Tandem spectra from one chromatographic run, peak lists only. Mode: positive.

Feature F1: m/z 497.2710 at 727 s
83.049 100.0% / 84.053 5.3% / 93.074 2.3% / 119.085 7.0% / 121.102 4.7% / 127.078 2.5% / 145.101 2.0% / 147.081 8.0% / 149.094 17.1% / 151.078 2.9% / 165.092 7.6% / 175.076 6.9% / 189.127 2.2% / 193.085 78.5% / 194.089 13.5% / 203.144 9.1% / 211.097 29.4% / 212.095 3.9% / 231.138 26.7% / 232.142 4.8% / 249.148 20.2% / 250.154 2.9%

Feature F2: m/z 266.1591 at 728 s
67.055 4.5% / 79.054 3.5% / 81.070 3.1% / 83.049 100.0% / 84.052 4.5% / 91.055 2.9% / 93.071 6.1% / 95.048 5.5% / 95.085 2.3% / 105.070 5.7% / 107.085 4.6% / 109.065 3.6% / 109.102 2.2% / 111.044 23.1% / 119.085 10.7% / 121.065 4.0% / 121.101 3.0% / 123.082 2.4% / 131.087 3.9% / 133.099 2.7% / 147.079 12.1% / 149.096 8.7% / 151.074 6.4% / 175.076 3.3% / 185.133 2.1% / 193.090 2.8%

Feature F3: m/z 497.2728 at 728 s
83.049 100.0% / 84.053 3.8% / 93.069 2.9% / 105.070 2.3% / 107.086 3.1% / 119.086 5.0% / 121.102 7.6% / 127.076 2.8% / 147.080 11.4% / 149.096 15.7% / 151.078 4.5% / 165.088 7.1% / 175.074 7.6% / 187.148 2.9% / 193.086 78.0% / 194.087 12.0% / 203.145 10.1% / 211.095 30.9% / 212.096 3.7% / 231.138 14.7% / 232.144 3.6% / 249.148 19.9% / 250.146 3.5%

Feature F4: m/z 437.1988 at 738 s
81.070 17.8% / 93.069 9.0% / 95.085 11.2% / 105.070 7.7% / 107.085 11.3% / 109.102 8.5% / 119.086 7.3% / 121.103 7.1% / 123.116 7.1% / 131.083 8.1% / 133.101 9.3% / 135.118 19.5% / 145.101 7.5% / 147.117 11.2% / 159.116 9.9% / 161.092 7.1% / 171.113 8.1% / 173.131 7.2% / 187.143 7.2% / 209.133 7.7% / 227.100 8.7% / 241.121 7.9% / 251.179 7.9% / 253.185 10.0% / 255.137 12.3% / 269.190 19.7% / 270.193 7.1% / 287.200 8.6% / 297.184 42.0% / 298.188 10.7% / 299.200 7.5% / 315.196 100.0% / 316.198 19.2% / 317.211 13.4% / 333.208 32.1% / 334.209 9.6%

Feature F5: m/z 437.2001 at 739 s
69.069 4.9% / 79.054 7.3% / 81.069 7.6% / 93.070 9.8% / 95.084 7.0% / 107.084 12.6% / 109.099 6.3% / 121.100 5.9% / 131.088 6.7% / 133.105 5.6% / 135.116 11.2% / 137.093 5.6% / 147.117 7.1% / 161.131 6.2% / 187.112 5.8% / 187.146 8.0% / 197.127 5.9% / 199.111 6.7% / 199.148 5.5% / 205.125 4.9% / 215.107 6.1% / 233.121 6.4% / 241.126 8.5% / 251.176 9.9% / 255.134 7.7% / 269.188 17.3% / 279.172 6.5% / 287.197 9.1% / 297.187 35.6% / 298.188 7.6% / 299.199 8.4% / 315.195 100.0% / 316.201 21.4% / 317.212 7.0% / 333.205 25.8% / 334.204 5.5%

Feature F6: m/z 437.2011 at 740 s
81.071 5.4% / 93.069 6.8% / 95.086 10.2% / 105.069 4.7% / 107.085 9.5% / 121.102 5.4% / 123.117 7.1% / 131.086 4.7% / 133.101 7.9% / 135.117 12.3% / 137.099 4.3% / 145.099 5.8% / 147.116 7.9% / 149.095 6.3% / 157.101 4.0% / 159.116 5.5% / 163.074 4.0% / 175.116 5.1% / 183.114 4.2% / 187.145 9.5% / 215.109 4.7% / 227.139 4.3% / 233.119 5.3% / 241.120 4.5% / 251.179 10.4% / 255.141 6.1% / 269.187 19.3% / 270.192 5.0% / 287.196 6.2% / 297.182 42.3% / 298.188 11.0% / 315.195 100.0% / 316.200 16.9% / 333.206 23.5% / 334.205 6.5% / 334.254 3.9%

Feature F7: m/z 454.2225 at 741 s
93.069 3.3% / 95.087 5.2% / 107.086 6.2% / 109.098 4.2% / 123.118 3.5% / 135.118 7.3% / 137.134 3.9% / 147.108 7.3% / 159.110 3.3% / 163.116 3.5% / 165.084 4.2% / 173.090 3.4% / 183.126 3.1% / 187.151 5.2% / 191.080 3.0% / 205.123 3.0% / 210.139 3.6% / 215.102 3.2% / 227.141 3.8% / 241.123 5.9% / 241.190 4.7% / 251.170 5.7% / 255.147 5.1% / 259.127 4.5% / 269.189 10.6% / 280.156 3.0% / 287.204 6.6% / 297.185 40.5% / 297.276 3.0% / 298.179 3.3% / 298.244 3.8% / 315.196 100.0% / 316.198 23.2% / 333.205 57.9% / 334.235 7.6% / 419.200 4.9%

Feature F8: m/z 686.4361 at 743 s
317.210 3.5% / 335.219 100.0% / 336.227 21.4% / 337.230 3.2% / 352.248 16.8% / 353.243 7.8%

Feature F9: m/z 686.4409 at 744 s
315.208 2.3% / 317.217 4.5% / 335.222 100.0% / 336.224 18.9% / 336.288 4.0% / 352.251 15.5% / 353.235 7.6% / 354.247 2.9% / 614.948 2.3%

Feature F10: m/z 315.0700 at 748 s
67.053 5.9% / 81.068 4.3% / 93.082 3.9% / 95.084 5.1% / 97.065 4.3% / 105.069 4.8% / 107.084 5.9% / 109.104 2.5% / 119.108 2.6% / 123.116 3.0% / 125.101 3.5% / 133.103 2.6% / 135.050 4.0% / 138.068 2.7% / 203.173 3.9% / 251.237 2.5% / 257.134 2.5% / 272.069 2.7% / 285.041 5.9% / 299.059 5.1% / 300.062 100.0% / 300.229 4.6% / 301.066 17.7% / 302.070 6.2% / 302.156 3.6%

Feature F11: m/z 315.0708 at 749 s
135.116 2.3% / 165.129 2.0% / 174.090 2.0% / 272.065 2.5% / 285.036 3.4% / 285.103 2.5% / 299.049 4.3% / 300.062 100.0% / 301.064 19.1%

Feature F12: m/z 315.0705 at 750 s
107.087 2.4% / 257.044 3.0% / 271.052 2.3% / 285.041 4.9% / 299.053 3.3% / 300.062 100.0% / 301.064 17.8% / 302.065 3.3%

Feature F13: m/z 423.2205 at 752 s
81.072 19.4% / 93.071 15.3% / 95.086 30.5% / 105.069 22.2% / 107.084 38.5% / 109.100 33.3% / 121.103 25.8% / 123.118 41.5% / 131.085 25.9% / 133.101 33.0% / 145.099 35.5% / 147.116 24.9% / 149.095 18.0% / 151.109 13.3% / 157.098 21.3% / 159.119 21.7% / 161.129 14.6% / 163.147 19.7% / 165.121 13.4% / 173.134 23.5% / 175.115 14.6% / 175.147 20.8% / 177.127 15.8% / 185.134 22.2% / 187.146 14.3% / 199.150 19.4% / 203.140 18.7% / 213.160 20.9% / 215.172 15.9% / 241.157 14.6% / 255.210 56.6% / 273.220 30.4% / 283.202 27.8% / 301.215 100.0% / 302.223 24.0% / 319.230 13.7%

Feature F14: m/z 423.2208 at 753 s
81.070 27.9% / 95.086 35.1% / 105.071 17.7% / 107.086 37.1% / 109.100 33.4% / 119.087 23.5% / 121.101 30.3% / 123.079 13.6% / 123.117 51.3% / 131.089 15.0% / 133.100 33.2% / 135.114 17.5% / 145.100 20.9% / 147.116 29.2% / 149.098 24.3% / 149.133 23.4% / 151.112 16.6% / 157.102 18.0% / 159.116 24.0% / 161.132 19.5% / 163.146 16.5% / 173.130 32.3% / 185.133 26.3% / 187.149 15.1% / 191.145 16.8% / 199.147 27.3% / 203.141 13.8% / 213.159 20.8% / 219.138 13.4% / 245.155 14.1% / 255.212 54.0% / 265.190 18.9% / 273.223 27.4% / 283.205 32.7% / 301.215 100.0% / 302.224 25.0%

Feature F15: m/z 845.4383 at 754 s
301.217 27.5% / 302.220 3.9% / 319.227 4.9% / 405.225 46.9% / 406.229 10.4% / 423.237 100.0% / 424.241 32.7% / 425.244 3.8%

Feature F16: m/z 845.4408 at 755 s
283.202 2.1% / 301.213 27.1% / 302.216 6.2% / 319.228 5.8% / 405.226 43.3% / 406.231 10.2% / 423.236 100.0% / 424.240 27.7% / 425.243 4.0%

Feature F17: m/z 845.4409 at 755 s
283.197 2.1% / 301.216 23.6% / 302.221 6.6% / 319.222 3.2% / 405.228 39.7% / 406.229 10.1% / 407.235 2.5% / 423.236 100.0% / 424.241 27.8% / 425.237 4.3%

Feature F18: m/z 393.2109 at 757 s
81.070 34.5% / 93.069 21.9% / 95.084 44.6% / 105.068 16.4% / 107.085 28.5% / 109.099 28.0% / 119.084 20.7% / 121.100 15.0% / 123.079 21.7% / 123.116 76.1% / 131.085 19.1% / 133.102 26.4% / 135.114 40.7% / 145.101 43.6% / 147.117 21.2% / 149.134 20.0% / 159.118 27.4% / 161.132 22.7% / 163.112 25.9% / 171.114 14.7% / 173.131 19.5% / 175.155 17.5% / 183.115 44.2% / 185.133 20.7% / 189.124 16.0% / 197.128 30.3% / 201.129 18.8% / 211.146 19.2% / 213.161 27.2% / 243.211 18.0% / 253.192 83.5% / 254.207 16.4% / 271.205 81.8% / 272.206 28.4% / 289.215 100.0% / 290.214 20.9%

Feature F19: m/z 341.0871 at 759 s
69.071 3.2% / 81.072 3.0% / 93.081 4.6% / 95.088 4.9% / 105.067 4.0% / 107.089 4.1% / 110.117 5.1% / 119.084 3.2% / 123.114 4.3% / 147.074 3.8% / 149.127 3.9% / 174.213 3.1% / 205.090 3.0% / 229.165 4.7% / 238.065 5.6% / 248.202 3.1% / 249.160 2.9% / 255.063 23.9% / 256.069 6.7% / 266.053 21.3% / 267.067 5.7% / 281.075 8.3% / 283.060 100.0% / 283.199 3.6% / 284.066 46.8% / 285.064 10.0% / 308.988 3.3% / 323.084 8.8% / 323.149 4.1%

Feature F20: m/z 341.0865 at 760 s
81.068 3.9% / 93.069 3.9% / 107.085 2.9% / 109.097 4.0% / 137.163 2.8% / 153.017 3.4% / 161.130 3.3% / 162.140 3.1% / 173.131 9.8% / 181.009 3.3% / 210.077 3.1% / 215.126 4.1% / 238.063 8.3% / 255.067 26.8% / 256.073 4.6% / 266.059 30.2% / 267.053 11.9% / 283.059 100.0% / 284.065 53.0% / 285.069 11.7% / 286.079 3.5% / 290.204 3.0% / 295.092 3.3% / 323.091 15.0% / 324.083 3.3%

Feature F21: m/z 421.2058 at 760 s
81.071 26.6% / 83.085 16.9% / 95.089 14.7% / 107.085 31.3% / 109.103 26.5% / 119.087 13.9% / 121.101 22.2% / 123.116 50.1% / 131.086 13.2% / 133.101 24.9% / 135.078 14.8% / 135.119 14.1% / 143.084 13.5% / 145.102 19.5% / 147.117 25.0% / 149.095 30.1% / 149.128 17.9% / 157.100 25.4% / 159.114 21.1% / 161.133 21.2% / 163.149 22.4% / 173.131 24.9% / 175.147 24.8% / 185.132 29.3% / 187.146 19.4% / 199.145 27.9% / 203.141 14.7% / 205.122 14.7% / 213.162 14.8% / 227.147 17.6% / 255.214 43.3% / 273.226 19.3% / 283.208 39.4% / 299.197 17.3% / 301.215 100.0% / 319.225 14.1%

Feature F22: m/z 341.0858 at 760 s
81.068 4.1% / 91.051 4.3% / 95.081 4.7% / 105.071 2.9% / 107.085 5.2% / 109.101 6.4% / 125.093 3.8% / 144.076 2.9% / 147.117 2.8% / 153.016 6.0% / 187.147 2.8% / 238.062 12.1% / 255.064 22.1% / 256.066 5.3% / 266.058 31.5% / 267.062 4.0% / 281.082 4.9% / 283.061 100.0% / 284.066 68.2% / 285.064 11.1% / 323.094 27.6% / 323.158 4.2% / 324.092 3.1% / 324.126 4.1%

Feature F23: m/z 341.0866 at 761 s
109.117 2.6% / 111.040 2.3% / 121.099 4.0% / 238.066 8.7% / 253.070 2.2% / 255.065 23.7% / 256.081 2.3% / 266.058 24.5% / 267.061 7.4% / 269.075 2.4% / 283.061 100.0% / 284.065 46.2% / 284.178 2.5% / 285.066 9.9% / 285.120 2.9% / 286.081 2.8% / 323.094 14.5% / 324.096 3.1%

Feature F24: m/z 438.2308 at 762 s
81.068 8.3% / 83.083 13.7% / 93.069 9.2% / 95.085 26.6% / 105.071 6.4% / 107.086 7.3% / 109.102 10.7% / 119.082 13.2% / 121.097 11.1% / 133.102 18.7% / 139.111 8.2% / 145.103 9.7% / 147.122 6.8% / 171.116 7.6% / 177.159 8.9% / 183.133 9.3% / 191.106 9.7% / 203.138 8.1% / 211.150 6.2% / 233.114 7.2% / 235.177 6.8% / 241.183 9.9% / 243.129 6.7% / 253.190 11.1% / 265.193 6.6% / 271.199 8.5% / 287.200 29.8% / 288.201 10.2% / 299.198 60.0% / 300.201 13.7% / 301.224 13.3% / 317.211 100.0% / 318.216 16.3% / 335.222 38.1% / 403.209 11.9% / 421.214 9.3%

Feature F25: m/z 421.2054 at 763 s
81.069 27.8% / 93.070 44.5% / 95.089 24.0% / 105.070 23.7% / 107.085 38.7% / 109.102 46.7% / 119.086 15.8% / 121.100 35.6% / 123.118 19.5% / 131.089 18.2% / 133.101 31.9% / 135.116 27.2% / 145.100 35.9% / 147.116 35.3% / 149.134 18.4% / 159.118 18.9% / 161.131 15.4% / 171.114 22.8% / 173.132 19.4% / 185.134 31.8% / 191.105 17.2% / 211.148 19.5% / 213.161 21.5% / 231.143 17.2% / 243.139 27.1% / 253.196 32.1% / 255.214 21.4% / 271.208 23.3% / 283.205 15.9% / 287.198 42.8% / 299.200 100.0% / 300.200 23.9% / 301.215 25.7% / 317.211 99.9% / 318.212 24.3% / 335.219 27.1%

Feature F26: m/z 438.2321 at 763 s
81.070 7.6% / 93.067 6.2% / 95.088 7.4% / 107.086 6.4% / 109.101 7.6% / 119.086 7.9% / 121.102 8.5% / 123.116 7.8% / 133.100 9.0% / 135.116 9.7% / 143.085 5.0% / 145.104 5.7% / 147.113 12.5% / 151.142 5.0% / 157.099 6.2% / 159.118 8.4% / 161.128 6.0% / 163.110 5.0% / 211.151 5.1% / 229.123 7.0% / 231.135 7.4% / 243.138 5.5% / 253.193 6.5% / 255.212 5.6% / 271.208 13.0% / 281.189 6.2% / 287.201 30.9% / 288.200 8.8% / 299.200 59.1% / 300.207 9.9% / 301.215 6.8% / 317.210 100.0% / 318.215 12.4% / 335.223 35.1% / 336.225 10.8% / 403.210 8.8%

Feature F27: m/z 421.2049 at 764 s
81.071 17.2% / 93.070 18.7% / 95.084 31.2% / 105.069 23.4% / 107.085 27.6% / 109.101 25.1% / 119.084 16.5% / 121.101 18.6% / 123.116 23.6% / 131.086 15.5% / 133.101 30.3% / 135.116 24.3% / 145.102 15.1% / 147.117 21.9% / 159.117 18.2% / 161.131 16.7% / 173.133 11.5% / 183.115 11.5% / 185.135 13.2% / 191.104 15.1% / 197.131 11.7% / 213.162 10.7% / 217.124 10.9% / 241.193 12.7% / 243.135 22.6% / 253.194 22.7% / 255.213 10.8% / 271.203 18.4% / 281.194 13.1% / 287.199 35.5% / 299.199 80.4% / 300.202 20.5% / 301.216 21.1% / 317.211 100.0% / 318.216 17.2% / 335.226 28.4%

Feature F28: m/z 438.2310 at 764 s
81.070 7.3% / 95.085 9.7% / 105.070 6.2% / 107.085 13.2% / 109.102 13.0% / 121.100 11.9% / 123.120 10.4% / 133.100 11.5% / 134.104 5.5% / 135.117 7.8% / 139.114 7.1% / 147.119 6.9% / 157.099 9.3% / 159.119 7.1% / 161.129 8.2% / 191.108 12.5% / 197.139 6.0% / 199.146 7.8% / 203.109 6.4% / 217.121 5.7% / 243.144 8.1% / 253.196 15.2% / 255.216 6.0% / 271.201 10.4% / 287.201 42.9% / 288.209 8.6% / 299.200 72.2% / 300.207 14.9% / 301.209 7.8% / 317.210 100.0% / 318.215 21.4% / 335.222 51.3% / 336.223 15.7% / 403.210 12.4% / 404.225 5.7% / 421.216 7.9%

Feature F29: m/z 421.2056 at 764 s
81.069 29.2% / 93.069 15.6% / 95.086 29.2% / 105.068 18.3% / 107.085 26.7% / 109.100 22.4% / 119.085 15.8% / 121.100 29.0% / 123.118 23.5% / 131.085 18.7% / 133.101 37.3% / 135.116 23.6% / 139.112 12.2% / 145.101 16.8% / 147.115 25.2% / 149.133 14.5% / 159.118 26.4% / 161.129 19.5% / 177.090 11.4% / 185.129 16.7% / 191.106 21.7% / 217.123 11.2% / 229.122 13.8% / 231.136 16.9% / 235.133 11.0% / 241.196 12.4% / 243.135 22.6% / 247.131 11.5% / 253.197 24.5% / 271.204 21.3% / 287.199 42.6% / 299.199 77.1% / 300.201 14.9% / 317.212 100.0% / 318.216 20.8% / 335.218 27.1%

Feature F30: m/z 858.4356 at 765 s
91.041 2.2% / 213.192 2.0% / 233.155 2.2% / 259.934 2.6% / 266.207 2.3% / 301.259 2.3% / 317.209 11.7% / 335.218 2.1% / 403.203 2.5% / 421.222 100.0% / 421.870 2.1% / 422.223 32.5% / 423.234 3.9% / 438.248 47.9% / 438.376 3.8% / 439.251 12.6% / 439.325 3.4%

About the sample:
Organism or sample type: Eremophila platycalyx
Instrument: micrOTOF-Q II
Material: leaf extract
Phylogenetic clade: h11
Setting: eremean
Title: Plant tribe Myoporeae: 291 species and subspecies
